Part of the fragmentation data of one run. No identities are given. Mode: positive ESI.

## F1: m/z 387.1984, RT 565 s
peakList <- data.frame(mz = c(186.0518, 192.7970, 202.9942, 213.1450, 245.1332, 283.1552, 305.1128, 308.0719, 339.3510, 340.3451, 341.1894, 342.3853, 385.2598, 387.2005),
  intensity = c(5, 8, 5, 6, 5, 6, 5, 5, 15, 5, 18, 5, 45, 100))

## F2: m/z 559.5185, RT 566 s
peakList <- data.frame(mz = c(87.0421, 124.0861, 157.1216, 182.0948, 203.1293, 469.3192, 536.5106, 556.3716, 556.4019, 556.9035, 557.3823, 557.4723, 557.5030, 559.5169),
  intensity = c(8, 5, 4, 4, 7, 4, 4, 8, 7, 4, 5, 5, 4, 100))

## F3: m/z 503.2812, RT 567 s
peakList <- data.frame(mz = c(87.0421, 121.0607, 138.9032, 189.1633, 290.9780, 385.2713, 407.2992, 458.2894, 459.2425, 500.4104, 501.1799, 501.3039, 501.3379, 503.2801),
  intensity = c(6, 8, 6, 7, 6, 6, 6, 9, 7, 9, 8, 9, 10, 100))

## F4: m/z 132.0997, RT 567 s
peakList <- data.frame(mz = c(86.0165, 86.0963, 87.0991, 90.9026, 121.9635, 132.1026),
  intensity = c(2, 100, 11, 2, 2, 56))

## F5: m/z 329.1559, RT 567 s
peakList <- data.frame(mz = c(84.9556, 133.0827, 179.1443, 199.0618, 215.9623, 245.0627, 265.8818, 267.2006, 283.1129, 283.1514, 284.1531, 311.1025, 327.0575, 329.1564),
  intensity = c(11, 10, 10, 8, 7, 10, 12, 9, 9, 15, 7, 8, 8, 100))

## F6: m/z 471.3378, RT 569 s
peakList <- data.frame(mz = c(80.9514, 123.0149, 125.1352, 134.0906, 171.0663, 173.0145, 190.9086, 234.9387, 273.9481, 285.2728, 388.2645, 468.3744, 469.2910, 469.3904),
  intensity = c(71, 75, 56, 63, 63, 56, 54, 58, 75, 58, 81, 67, 100, 65))

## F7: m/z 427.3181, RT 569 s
peakList <- data.frame(mz = c(90.9678, 101.0996, 125.1338, 134.0961, 156.0612, 191.1050, 235.1341, 254.2560, 321.3335, 334.0699, 358.0292, 424.4889, 425.2741, 425.3712),
  intensity = c(47, 51, 55, 55, 53, 55, 56, 67, 56, 56, 100, 56, 49, 58))

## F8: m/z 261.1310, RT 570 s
peakList <- data.frame(mz = c(125.0844, 145.9528, 177.0995, 189.1670, 200.1656, 208.8701, 209.9053, 215.8899, 226.0849, 228.8895, 256.2787, 261.1334),
  intensity = c(4, 4, 9, 5, 4, 5, 4, 5, 4, 5, 5, 100))

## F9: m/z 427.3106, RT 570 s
peakList <- data.frame(mz = c(85.0637, 87.0451, 90.9763, 133.1014, 136.9341, 147.1160, 170.9101, 208.9114, 236.0089, 316.1207, 379.2173, 385.1758, 425.2914, 427.3056),
  intensity = c(9, 7, 7, 6, 7, 5, 8, 7, 7, 6, 7, 6, 6, 100))

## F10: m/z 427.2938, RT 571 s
peakList <- data.frame(mz = c(90.9767, 121.0640, 135.1181, 173.1383, 205.9303, 220.0941, 262.0186, 305.1666, 336.3244, 382.2650, 400.7381, 408.2848, 425.2172, 425.2776),
  intensity = c(80, 74, 74, 71, 100, 71, 54, 83, 80, 86, 97, 63, 60, 94))

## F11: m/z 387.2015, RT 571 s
peakList <- data.frame(mz = c(83.0837, 147.1186, 177.1629, 200.0265, 284.0115, 339.3571, 341.0511, 341.1959, 342.1996, 361.8688, 365.2606, 385.2036, 385.2570, 387.2008),
  intensity = c(4, 5, 6, 3, 7, 5, 4, 10, 8, 4, 5, 4, 47, 100))

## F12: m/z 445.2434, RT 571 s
peakList <- data.frame(mz = c(80.9446, 107.9699, 218.0691, 235.1279, 263.2530, 274.7986, 283.1503, 399.2304, 442.2812, 442.3585, 443.2325, 443.2999, 443.3251, 445.2415),
  intensity = c(5, 6, 4, 5, 4, 4, 5, 11, 5, 6, 6, 22, 20, 100))

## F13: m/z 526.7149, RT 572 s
peakList <- data.frame(mz = c(128.1059, 190.9021, 206.9150, 208.9128, 349.2384, 357.1540, 412.1923, 465.2664, 478.9555, 515.2123, 523.6041, 524.3510, 524.6102, 524.9862),
  intensity = c(7, 100, 9, 34, 6, 8, 8, 7, 7, 9, 8, 15, 11, 6))

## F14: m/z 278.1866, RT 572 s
peakList <- data.frame(mz = c(90.9782, 117.0705, 124.0880, 143.0833, 167.0732, 191.0844, 192.1002, 203.0863, 205.0674, 205.1029, 217.1095, 218.1165, 233.1833, 278.1887),
  intensity = c(12, 14, 6, 8, 7, 8, 10, 31, 7, 8, 8, 6, 10, 100))

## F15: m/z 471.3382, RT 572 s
peakList <- data.frame(mz = c(118.0468, 151.0205, 162.0616, 162.0916, 171.0093, 255.1681, 284.8006, 325.8419, 398.9259, 410.1613, 411.3821, 429.2789, 468.3531, 471.3339),
  intensity = c(7, 5, 5, 7, 9, 5, 6, 6, 5, 6, 4, 9, 8, 100))

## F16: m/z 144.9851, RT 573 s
peakList <- data.frame(mz = c(84.9604, 100.0506, 121.9670, 122.9718, 129.0594, 131.9632, 142.9901, 144.9829),
  intensity = c(8, 8, 100, 12, 11, 45, 6, 20))

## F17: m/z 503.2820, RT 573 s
peakList <- data.frame(mz = c(135.1169, 137.1344, 154.0072, 159.1046, 180.8805, 237.1568, 277.0833, 293.0858, 310.0848, 457.2884, 478.8139, 501.3369, 501.3817, 503.2825),
  intensity = c(5, 4, 5, 5, 5, 7, 5, 5, 5, 5, 6, 7, 10, 100))

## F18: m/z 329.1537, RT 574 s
peakList <- data.frame(mz = c(89.0615, 90.9791, 116.9640, 131.0051, 231.0665, 261.1081, 264.1947, 272.0859, 283.1577, 288.2475, 306.7586, 310.3072, 327.2257, 329.1562),
  intensity = c(6, 8, 5, 5, 4, 5, 5, 9, 9, 5, 7, 5, 5, 100))

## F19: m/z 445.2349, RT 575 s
peakList <- data.frame(mz = c(190.9025, 224.0659, 258.8788, 327.1266, 371.7315, 399.2357, 402.3285, 403.2651, 407.2701, 427.2157, 443.2578, 443.2934, 443.3334, 445.2404),
  intensity = c(6, 6, 6, 6, 8, 23, 4, 7, 8, 4, 5, 20, 30, 100))

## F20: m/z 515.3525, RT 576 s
peakList <- data.frame(mz = c(81.0287, 98.9824, 150.0402, 168.9159, 174.1395, 190.8992, 228.2329, 257.1912, 281.2943, 390.7753, 507.3134, 510.8112, 513.5122, 515.3521),
  intensity = c(6, 6, 7, 8, 8, 10, 9, 6, 5, 8, 5, 5, 10, 100))

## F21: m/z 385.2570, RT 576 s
peakList <- data.frame(mz = c(110.0724, 121.0966, 135.1132, 162.0803, 171.1257, 327.1528, 338.3429, 339.3380, 341.1874, 342.2068, 367.9506, 383.2685, 383.3317, 385.2561),
  intensity = c(14, 10, 14, 11, 13, 12, 47, 11, 21, 13, 10, 100, 11, 35))

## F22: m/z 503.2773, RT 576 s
peakList <- data.frame(mz = c(87.0451, 143.1075, 209.0529, 320.1399, 334.0658, 335.0325, 336.0521, 337.1895, 373.1350, 399.2331, 457.2865, 500.4307, 501.3368, 503.2844),
  intensity = c(7, 8, 5, 5, 9, 7, 6, 7, 7, 6, 11, 6, 9, 100))

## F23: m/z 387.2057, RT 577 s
peakList <- data.frame(mz = c(158.0130, 213.1655, 219.9315, 238.9092, 323.1264, 336.6944, 341.1970, 342.1988, 344.2725, 367.1060, 385.1809, 385.2516, 385.2939, 387.2009),
  intensity = c(5, 6, 5, 5, 5, 6, 11, 10, 8, 6, 6, 19, 29, 100))

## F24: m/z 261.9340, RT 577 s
peakList <- data.frame(mz = c(86.0963, 116.9870, 155.0586, 202.8937, 204.0927, 210.9241, 217.1488, 220.8743, 238.9188, 243.8579, 246.0514, 247.2414, 251.9230, 260.1672),
  intensity = c(29, 22, 23, 30, 67, 30, 35, 23, 32, 23, 27, 32, 26, 100))

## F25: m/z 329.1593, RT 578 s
peakList <- data.frame(mz = c(98.9843, 130.0669, 138.0984, 141.0135, 191.9024, 201.9584, 227.0554, 237.0736, 251.2009, 263.8832, 267.1934, 282.2822, 327.2304, 329.1589),
  intensity = c(8, 5, 8, 7, 5, 6, 9, 5, 5, 5, 5, 6, 6, 100))

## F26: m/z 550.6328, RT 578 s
peakList <- data.frame(mz = c(87.0411, 123.1146, 177.1182, 225.0361, 254.1078, 258.1640, 298.3475, 299.0689, 316.1688, 524.8336, 542.8779, 543.3798, 548.4341, 550.6264),
  intensity = c(6, 3, 4, 3, 4, 4, 6, 4, 4, 7, 5, 4, 4, 100))

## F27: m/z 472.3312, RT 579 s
peakList <- data.frame(mz = c(80.9473, 121.1017, 123.0843, 132.0988, 140.0442, 163.1158, 172.1152, 400.2762, 410.2468, 426.3296, 426.7891, 427.3236, 428.2091, 472.3314),
  intensity = c(20, 25, 18, 18, 16, 20, 14, 17, 14, 18, 16, 16, 18, 100))

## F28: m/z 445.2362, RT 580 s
peakList <- data.frame(mz = c(89.0611, 107.0817, 181.1155, 288.1129, 311.1284, 328.1220, 341.1905, 350.1978, 355.2035, 358.8380, 364.9608, 399.2336, 406.9679, 443.3357),
  intensity = c(15, 12, 13, 16, 13, 12, 28, 16, 15, 15, 15, 51, 20, 100))

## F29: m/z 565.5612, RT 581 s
peakList <- data.frame(mz = c(157.1267, 281.2922, 282.2786, 283.2839, 299.3052, 310.2564, 310.3092, 312.3232, 327.3411, 562.3362, 562.5261, 563.3785, 563.5626, 565.5684),
  intensity = c(8, 11, 52, 7, 9, 8, 47, 8, 16, 19, 9, 22, 9, 100))

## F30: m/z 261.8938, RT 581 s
peakList <- data.frame(mz = c(121.0667, 204.0985, 210.8849, 220.1327, 238.9094, 251.9126, 260.1711),
  intensity = c(49, 76, 100, 54, 73, 73, 51))

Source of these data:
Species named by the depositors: Homo sapiens
Mass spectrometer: maXis
Study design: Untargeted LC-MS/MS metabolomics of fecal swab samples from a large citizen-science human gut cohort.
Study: AmericanGut3K dataset
